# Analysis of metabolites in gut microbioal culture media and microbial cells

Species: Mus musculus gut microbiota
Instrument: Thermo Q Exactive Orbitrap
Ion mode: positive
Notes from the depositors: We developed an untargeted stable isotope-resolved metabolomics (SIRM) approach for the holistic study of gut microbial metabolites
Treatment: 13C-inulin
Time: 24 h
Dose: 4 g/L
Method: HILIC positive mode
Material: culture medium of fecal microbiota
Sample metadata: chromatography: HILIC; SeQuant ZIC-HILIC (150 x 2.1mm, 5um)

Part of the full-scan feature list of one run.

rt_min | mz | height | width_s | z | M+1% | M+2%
8.61 | 181.1277 | 1.6e6 | 9 | - | - | -
8.61 | 194.1026 | 1.4e6 | 9 | - | - | -
8.61 | 341.1946 | 1.2e6 | 7 | - | - | -
8.61 | 165.0642 | 1.2e6 | 6 | - | - | -
8.61 | 523.2128 | 1.1e6 | 7 | - | - | -
8.63 | 327.2044 | 6.7e6 | 10 | - | - | -
8.63 | 329.0906 | 6.1e6 | 10 | - | - | -
8.63 | 326.2011 | 5.6e6 | 10 | - | - | -
8.63 | 301.0700 | 4.6e6 | 11 | - | - | -
8.63 | 302.0734 | 4.6e6 | 11 | - | - | -
8.63 | 114.0827 | 3.1e6 | 10 | - | - | -
8.63 | 70.0659 | 2.9e6 | 7 | - | - | -
8.63 | 260.1964 | 2.5e6 | 17 | - | - | -
8.63 | 386.2130 | 2.3e6 | 7 | - | - | -
8.63 | 200.1023 | 2.2e6 | 13 | - | - | -
8.63 | 322.1878 | 2.2e6 | 7 | - | - | -
8.63 | 323.1906 | 2.0e6 | 7 | - | - | -
8.63 | 259.9878 | 2.0e6 | 9 | - | - | -
8.63 | 499.0556 | 1.9e6 | 40 | - | - | -
8.63 | 180.0146 | 1.8e6 | 16 | - | - | -
8.63 | 342.1980 | 1.3e6 | 6 | - | - | -
8.63 | 271.1047 | 1.2e6 | 10 | - | - | -
8.63 | 382.1994 | 1.1e6 | 6 | - | - | -
8.63 | 139.1229 | 1.0e6 | 56 | - | - | -
8.66 | 99.0444 | 7.8e6 | 11 | - | - | -
8.66 | 177.9989 | 5.9e6 | 14 | - | - | -
8.66 | 305.1908 | 3.8e6 | 13 | - | - | -
8.66 | 304.1874 | 3.1e6 | 11 | - | - | -
8.66 | 250.0739 | 3.0e6 | 13 | - | - | -
8.66 | 186.1066 | 2.3e6 | 14 | - | - | -
8.66 | 243.0456 | 2.1e6 | 10 | - | - | -
8.66 | 142.0722 | 1.7e6 | 13 | - | - | -
8.66 | 268.1496 | 1.6e6 | 20 | - | - | -
8.66 | 104.0329 | 1.3e6 | 7 | - | - | -
8.66 | 463.1418 | 1.2e6 | 11 | - | - | -
8.66 | 181.0704 | 1.2e6 | 9 | - | - | -
8.68 | 229.0300 | 6.5e6 | 11 | - | - | -
8.68 | 170.0670 | 5.3e6 | 17 | - | - | -
8.68 | 303.1842 | 4.3e6 | 13 | - | - | -
8.68 | 127.0390 | 3.1e6 | 11 | - | - | -
